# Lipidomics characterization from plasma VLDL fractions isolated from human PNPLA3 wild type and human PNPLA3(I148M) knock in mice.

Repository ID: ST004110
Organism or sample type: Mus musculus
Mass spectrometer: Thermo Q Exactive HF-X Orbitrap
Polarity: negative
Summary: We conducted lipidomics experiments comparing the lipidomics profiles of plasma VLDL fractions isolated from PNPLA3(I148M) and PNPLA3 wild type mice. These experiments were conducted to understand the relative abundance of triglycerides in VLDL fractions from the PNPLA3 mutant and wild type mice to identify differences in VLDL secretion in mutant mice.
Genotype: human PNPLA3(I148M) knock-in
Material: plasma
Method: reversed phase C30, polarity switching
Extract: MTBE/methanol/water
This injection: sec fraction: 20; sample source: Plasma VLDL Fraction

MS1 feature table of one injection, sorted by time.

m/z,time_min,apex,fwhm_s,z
440.4192,23.76,1.0e5,10,-
229.9373,23.76,9.8e4,10,-
385.1342,23.76,9.7e4,10,-
586.9034,23.76,9.2e4,11,-
255.1098,23.76,9.0e4,8,-
920.9529,23.76,7.3e4,8,-
542.8551,23.76,7.2e4,8,-
224.9337,23.77,1.8e5,57,-
727.6003,23.77,8.9e4,9,-
466.9448,23.77,8.4e4,7,-
514.9217,23.78,1.1e5,21,-
304.1268,23.78,7.6e4,10,-
594.9636,23.80,1.2e5,108,-
793.6299,23.80,1.1e5,10,-
863.8438,23.80,8.2e4,6,-
403.1587,23.80,6.0e4,6,-
253.0890,23.81,1.4e5,26,-
358.0870,23.81,1.0e5,11,-
371.1684,23.83,7.5e4,7,-
604.8505,23.83,6.9e4,10,-
301.5247,23.86,8.5e4,7,-
317.9657,23.87,9.2e4,25,-
361.1484,23.87,8.4e4,6,-
378.9184,23.89,1.3e5,23,-
486.4237,23.89,1.3e5,25,-
386.1300,23.89,1.1e5,53,-
346.8721,23.90,1.5e5,23,-
348.8698,23.90,1.5e5,14,-
250.9806,23.90,1.4e5,23,-
231.0484,23.90,9.9e4,24,-
303.1319,23.90,7.3e4,5,-
456.8977,23.92,1.1e5,19,-
427.1566,23.92,1.0e5,7,-
752.7211,23.92,1.0e5,25,-
496.4825,23.92,6.2e4,5,-
458.8945,23.93,1.2e5,44,-
510.4982,23.93,9.6e4,6,-
212.9107,23.93,5.4e4,11,-
248.7305,23.95,1.6e5,25,-
428.1016,23.95,1.1e5,112,-
262.1237,23.95,1.1e5,33,-
556.8715,23.95,9.6e4,14,-
736.5859,23.95,9.1e4,5,-
486.9517,23.95,6.6e4,9,-
219.0984,23.96,8.9e4,10,-
557.8348,23.97,2.1e5,10,-
498.7852,23.97,1.6e5,15,-
249.0096,23.97,1.5e5,8,-
593.5888,23.97,8.1e4,10,-
237.0879,23.97,8.0e4,10,-
762.6025,23.99,1.6e5,54,-
793.6302,23.99,1.4e5,10,-
294.9534,23.99,8.4e4,17,-
572.8881,23.99,7.3e4,13,-
255.1096,23.99,6.2e4,6,-
426.9852,24.00,1.1e5,61,-
514.9216,24.00,7.7e4,4,-
227.0928,24.00,6.1e4,7,-
385.9392,24.02,1.2e5,28,-
264.9344,24.02,1.1e5,49,-
250.1603,24.02,1.1e5,17,-
317.0822,24.02,8.9e4,15,-
202.9178,24.02,8.1e4,25,-
285.9674,24.02,7.8e4,6,-
400.1087,24.02,7.5e4,12,-
212.9879,24.02,6.5e4,8,-
249.1497,24.03,1.2e5,11,-
362.8762,24.03,1.2e5,19,-
243.1173,24.03,1.1e5,7,-
756.9456,24.03,9.1e4,12,-
375.1642,24.03,8.5e4,6,-
763.6053,24.03,8.2e4,8,-
229.9375,24.03,8.2e4,7,-
301.5245,24.03,7.4e4,6,-
507.8764,24.03,6.3e4,8,-
225.8970,24.05,1.1e5,22,-
719.5873,24.05,9.6e4,8,-
525.4710,24.05,9.4e4,20,-
544.9670,24.05,9.0e4,30,-
588.8347,24.05,6.7e4,10,-
736.5860,24.06,1.2e5,13,-
565.5572,24.06,1.1e5,59,-
250.9644,24.06,1.1e5,22,-
446.9063,24.06,1.0e5,7,-
308.9164,24.06,8.0e4,19,-
399.1500,24.06,6.5e4,5,-
300.1315,24.06,6.3e4,9,-
315.0819,24.08,1.1e5,30,-
439.8890,24.08,9.5e4,30,-
454.4353,24.08,9.1e4,18,-
301.0767,24.08,8.0e4,4,-
221.1543,24.08,7.6e4,25,-
400.9099,24.08,7.5e4,9,-
440.4193,24.08,7.5e4,8,-
384.9484,24.09,1.2e5,29,-
852.9651,24.09,1.2e5,23,-
506.8718,24.09,1.0e5,25,-
378.9186,24.09,8.8e4,7,-
304.1266,24.09,8.7e4,6,-
578.8696,24.09,8.0e4,4,-
290.1108,24.09,7.5e4,9,-
696.6585,24.11,1.6e5,53,-
579.5729,24.11,1.0e5,18,-
376.9047,24.11,7.4e4,6,-
213.0991,24.12,1.0e5,34,-
286.1160,24.12,9.7e4,10,-
315.1425,24.12,7.0e4,12,-
489.9302,24.12,6.2e4,10,-
247.7949,24.13,7.9e4,14,-
510.8821,24.15,9.4e4,12,-
399.9598,24.15,9.1e4,15,-
486.9519,24.15,6.7e4,7,-
303.1315,24.16,1.2e5,13,-
606.8486,24.16,1.2e5,12,-
248.9371,24.18,1.8e5,8,-
362.8763,24.18,7.4e4,3,-
301.5243,24.18,7.4e4,6,-
557.5045,24.18,7.2e4,5,-
384.0836,24.21,9.4e4,23,-
250.1599,24.21,8.8e4,16,-
344.0911,24.21,8.7e4,17,-
243.0603,24.22,1.2e5,39,-
863.8417,24.22,1.1e5,8,-
779.7492,24.27,1.2e5,20,-
608.8467,24.27,6.6e4,5,-
514.9213,24.28,8.8e4,13,-
572.8880,24.28,8.5e4,18,-
618.8674,24.28,7.1e4,11,-
798.6073,24.30,1.8e5,58,-
414.1248,24.30,1.3e5,38,-
331.1129,24.30,9.4e4,24,-
229.9376,24.30,8.4e4,21,-
239.1294,24.30,7.1e4,7,-
339.2002,24.30,6.3e4,9,-
472.9358,24.31,1.1e5,15,-
468.4510,24.31,1.1e5,8,-
702.5884,24.31,9.7e4,10,-
269.1401,24.31,9.0e4,33,-
586.9037,24.32,9.9e4,12,-
486.9520,24.32,9.5e4,9,-
727.6006,24.32,8.4e4,23,-
919.9064,24.32,8.0e4,6,-
255.1100,24.32,7.0e4,6,-
249.1170,24.34,1.1e5,57,-
710.6496,24.34,9.0e4,3,-
399.1500,24.34,6.1e4,7,-
567.5369,24.35,1.1e5,13,-
500.9065,24.35,1.1e5,38,-
756.9454,24.35,9.5e4,10,-
246.1212,24.35,9.5e4,8,-
506.8717,24.35,8.8e4,11,-
361.1484,24.35,8.6e4,6,-
383.3533,24.35,8.6e4,9,-
440.4193,24.35,8.6e4,21,-
494.9706,24.35,8.1e4,6,-
530.9347,24.35,6.3e4,7,-
492.8560,24.37,9.9e4,40,-
496.4827,24.37,7.5e4,9,-
204.9700,24.37,6.0e4,11,-
236.9297,24.38,1.3e5,11,-
544.9673,24.40,1.1e5,16,-
247.0939,24.40,9.6e4,10,-
293.1031,24.40,6.9e4,6,-
588.8351,24.41,9.3e4,14,-
358.0873,24.41,8.2e4,9,-
570.8902,24.41,7.7e4,18,-
390.8709,24.41,7.6e4,6,-
727.6491,24.43,7.8e4,14,-
315.0820,24.44,1.0e5,20,-
752.7202,24.44,9.6e4,16,-
344.0910,24.46,9.6e4,9,-
250.9643,24.46,9.3e4,8,-
719.5878,24.46,7.9e4,15,-
525.4709,24.46,7.8e4,5,-
221.1544,24.46,7.5e4,5,-
557.5038,24.47,9.4e4,11,-
521.9149,24.47,8.0e4,15,-
399.9599,24.50,1.1e5,33,-
606.8487,24.50,8.2e4,16,-
236.1056,24.51,1.2e5,9,-
267.0105,24.51,1.1e5,6,-
427.1562,24.51,9.7e4,10,-
400.1089,24.51,8.7e4,12,-
212.9107,24.51,6.8e4,5,-
378.9187,24.53,1.1e5,31,-
365.1349,24.53,9.3e4,12,-
508.8938,24.53,8.7e4,20,-
355.1240,24.53,7.4e4,7,-
466.9446,24.53,7.1e4,12,-
265.1478,24.54,1.2e5,10,-
262.1237,24.54,1.1e5,28,-
470.9135,24.54,7.3e4,7,-
208.0494,24.54,7.2e4,12,-
249.0230,24.56,1.2e5,9,-
863.8434,24.56,1.1e5,18,-
756.9459,24.56,9.4e4,19,-
203.0205,24.56,8.8e4,10,-
387.1641,24.56,6.7e4,11,-
248.7305,24.57,1.4e5,18,-
241.0946,24.57,1.2e5,42,-
362.8760,24.57,1.2e5,25,-
551.5415,24.57,1.0e5,37,-
524.5133,24.57,5.4e4,7,-
243.0603,24.59,1.1e5,24,-
358.0870,24.59,1.0e5,12,-
570.5171,24.59,9.8e4,26,-
304.1268,24.59,9.2e4,19,-
585.5354,24.59,7.3e4,6,-
586.8380,24.60,1.1e5,43,-
620.8645,24.62,1.1e5,14,-
247.0940,24.62,9.8e4,50,-
724.8745,24.63,5.9e4,10,-
544.9671,24.65,1.2e5,23,-
426.9511,24.65,1.2e5,85,-
486.4231,24.65,1.0e5,3,-
736.5856,24.65,9.7e4,21,-
852.9637,24.65,9.4e4,12,-
439.8893,24.65,8.8e4,12,-
372.1267,24.65,7.8e4,9,-
454.4353,24.65,7.3e4,10,-
702.5882,24.66,1.1e5,28,-
522.9107,24.66,9.4e4,31,-
253.0890,24.66,9.3e4,11,-
496.4823,24.67,9.9e4,9,-
595.5684,24.67,7.9e4,9,-
780.7527,24.67,7.6e4,13,-
793.6297,24.69,1.6e5,48,-
278.1109,24.69,1.3e5,45,-
511.4736,24.69,1.2e5,12,-
525.4712,24.69,9.9e4,13,-
490.8584,24.69,8.6e4,6,-
835.8118,24.70,1.2e5,32,-
385.9391,24.70,1.2e5,57,-
557.5031,24.70,8.5e4,15,-
529.4722,24.70,6.9e4,15,-
458.3924,24.70,6.3e4,5,-
468.4510,24.72,1.2e5,17,-
440.4192,24.72,8.2e4,15,-
724.6898,24.73,1.6e5,41,-
570.8902,24.73,1.1e5,7,-
230.0414,24.73,1.0e5,93,-
371.1688,24.73,8.3e4,5,-
246.1211,24.73,7.5e4,21,-
365.1348,24.75,8.8e4,8,-
556.8710,24.75,8.6e4,24,-
403.0930,24.76,2.1e5,101,-
625.5769,24.76,1.3e5,45,-
250.1600,24.76,9.9e4,45,-
586.9032,24.76,9.6e4,8,-
399.1502,24.76,7.7e4,11,-
542.4862,24.78,1.2e5,189,-
458.8947,24.78,1.1e5,34,-
219.0984,24.78,9.6e4,20,-
247.7950,24.78,8.3e4,6,-
574.8839,24.78,6.8e4,4,-
230.0975,24.79,1.4e5,38,-
593.5888,24.79,8.8e4,19,-
241.1444,24.81,8.2e4,10,-
427.1563,24.82,1.3e5,10,-
486.4234,24.82,9.1e4,7,-
835.8126,24.83,9.2e4,15,-
383.3533,24.83,8.5e4,4,-
300.9760,24.83,8.3e4,15,-
621.6198,24.83,7.5e4,4,-
249.0096,24.85,1.8e5,10,-
249.0231,24.85,1.1e5,14,-
331.1129,24.85,1.1e5,30,-
250.9643,24.85,1.0e5,15,-
710.6496,24.85,7.9e4,10,-
308.9161,24.85,7.1e4,8,-
719.5873,24.86,8.6e4,39,-
294.9533,24.88,1.3e5,34,-
400.1082,24.88,9.3e4,5,-
315.1426,24.88,8.9e4,22,-
852.9645,24.89,1.3e5,11,-
510.8821,24.89,1.2e5,55,-
736.5859,24.89,9.4e4,28,-
522.9114,24.89,8.8e4,18,-
529.4715,24.89,8.1e4,16,-
620.8645,24.89,7.3e4,7,-
724.8737,24.89,7.1e4,4,-
414.1245,24.91,1.0e5,7,-
248.8282,24.92,1.0e5,38,-
506.8716,24.92,9.1e4,7,-
250.9807,24.94,1.5e5,55,-
224.9296,24.95,1.9e5,17,-
344.0908,24.95,1.2e5,20,-
294.1794,24.95,1.1e5,41,-
570.8900,24.95,9.3e4,15,-
426.9852,24.95,8.4e4,6,-
313.0465,24.95,8.2e4,10,-
334.9976,24.95,8.2e4,19,-
257.1255,24.97,1.2e5,42,-
269.1399,24.97,1.0e5,10,-
212.9106,24.98,1.8e5,5,-
565.5571,24.98,1.1e5,21,-
317.0824,24.98,1.0e5,41,-
378.9186,24.98,1.0e5,15,-
466.9446,24.98,9.7e4,20,-
229.9158,24.98,8.6e4,10,-
323.0363,24.98,8.3e4,14,-
756.9452,24.98,7.8e4,6,-
496.4824,24.98,6.4e4,9,-
390.8709,24.99,8.4e4,12,-
202.9179,24.99,8.1e4,13,-
454.4351,25.01,1.1e5,7,-
304.1265,25.01,7.0e4,8,-
385.1345,25.02,8.0e4,4,-
212.9875,25.02,6.5e4,11,-
253.0890,25.04,1.1e5,9,-
467.9483,25.04,1.1e5,26,2
852.9655,25.05,1.3e5,14,-
262.9894,25.05,1.2e5,13,-
371.1686,25.05,9.2e4,14,-
863.8420,25.05,8.9e4,9,-
236.1056,25.07,1.0e5,38,-
586.8374,25.07,9.6e4,9,-
456.8979,25.07,8.7e4,11,-
384.0837,25.08,9.0e4,24,-
301.5250,25.08,8.7e4,23,-
297.0820,25.08,7.2e4,5,-
756.9451,25.10,1.1e5,8,-
248.8289,25.10,1.1e5,23,-
492.8560,25.10,1.0e5,11,-
539.5052,25.10,1.0e5,11,-
836.8150,25.10,7.9e4,10,-
504.8777,25.10,5.8e4,6,-
224.9297,25.11,2.0e5,21,-
507.2076,25.11,2.0e5,61,-
241.0945,25.11,1.4e5,7,-
567.5367,25.11,8.3e4,10,-
399.1502,25.11,7.3e4,10,-
221.1541,25.11,7.2e4,10,-
224.9341,25.13,1.7e5,42,-
375.1642,25.13,1.0e5,9,-
333.9383,25.13,8.7e4,9,-
279.1211,25.13,8.0e4,8,-
286.1160,25.14,9.4e4,26,-
891.8739,25.14,9.3e4,9,-
752.7214,25.14,7.7e4,10,-
208.0493,25.14,7.4e4,7,-
551.5417,25.16,1.2e5,32,-
426.9851,25.16,9.1e4,13,-
468.4510,25.16,7.9e4,10,-
584.9055,25.16,7.3e4,9,-
262.0750,25.17,1.4e5,12,-
249.1203,25.17,1.1e5,14,-
426.9512,25.17,1.0e5,16,-
702.5882,25.17,1.0e5,12,-
269.1400,25.17,9.3e4,6,-
622.8612,25.17,9.0e4,13,-
713.6212,25.18,1.3e5,19,-
386.1299,25.18,1.2e5,49,-
514.4546,25.18,1.2e5,77,-
300.0817,25.18,1.2e5,24,-
249.1164,25.18,1.0e5,10,-
863.8422,25.18,1.0e5,8,-
458.8946,25.18,9.4e4,10,-
245.9890,25.18,8.4e4,6,-
780.7522,25.18,8.3e4,8,-
594.9634,25.20,1.2e5,38,-
572.8876,25.20,1.1e5,23,-
247.7948,25.20,1.0e5,24,-
402.9852,25.20,7.9e4,11,-
500.9067,25.21,1.2e5,15,-
243.1026,25.21,1.1e5,8,-
231.0486,25.21,8.0e4,16,-
262.9894,25.21,7.5e4,6,-
325.0341,25.21,6.5e4,8,-
414.1248,25.23,1.2e5,28,-
212.9104,25.23,7.7e4,10,-
243.0600,25.24,1.3e5,15,-
606.8483,25.24,1.1e5,38,-
620.8646,25.24,9.4e4,8,-
482.4661,25.26,9.6e4,7,-
327.0929,25.26,8.6e4,8,-
314.1089,25.27,1.2e5,15,-
421.9423,25.27,8.1e4,11,-
227.1151,25.29,6.4e4,13,-
248.9450,25.30,2.1e5,6,-
200.9191,25.30,1.3e5,17,-
278.1110,25.32,2.0e5,10,-
253.0889,25.32,1.4e5,12,-
381.1508,25.32,1.2e5,16,-
317.1581,25.32,5.7e4,4,-
245.1255,25.33,1.3e5,5,-
266.9104,25.33,1.1e5,12,-
219.1095,25.33,1.1e5,8,-
229.1307,25.33,1.1e5,8,-
402.8854,25.33,1.1e5,4,-
401.1411,25.33,9.4e4,12,-
262.1171,25.33,8.6e4,4,-
275.1367,25.33,7.6e4,11,-
442.8946,25.33,7.5e4,3,-
349.1400,25.33,6.1e4,5,-
724.8740,25.34,2.1e5,6,-
272.1369,25.34,2.1e5,9,-
311.0978,25.34,1.9e5,8,-
315.1428,25.34,1.6e5,10,-
792.8608,25.34,1.6e5,4,-
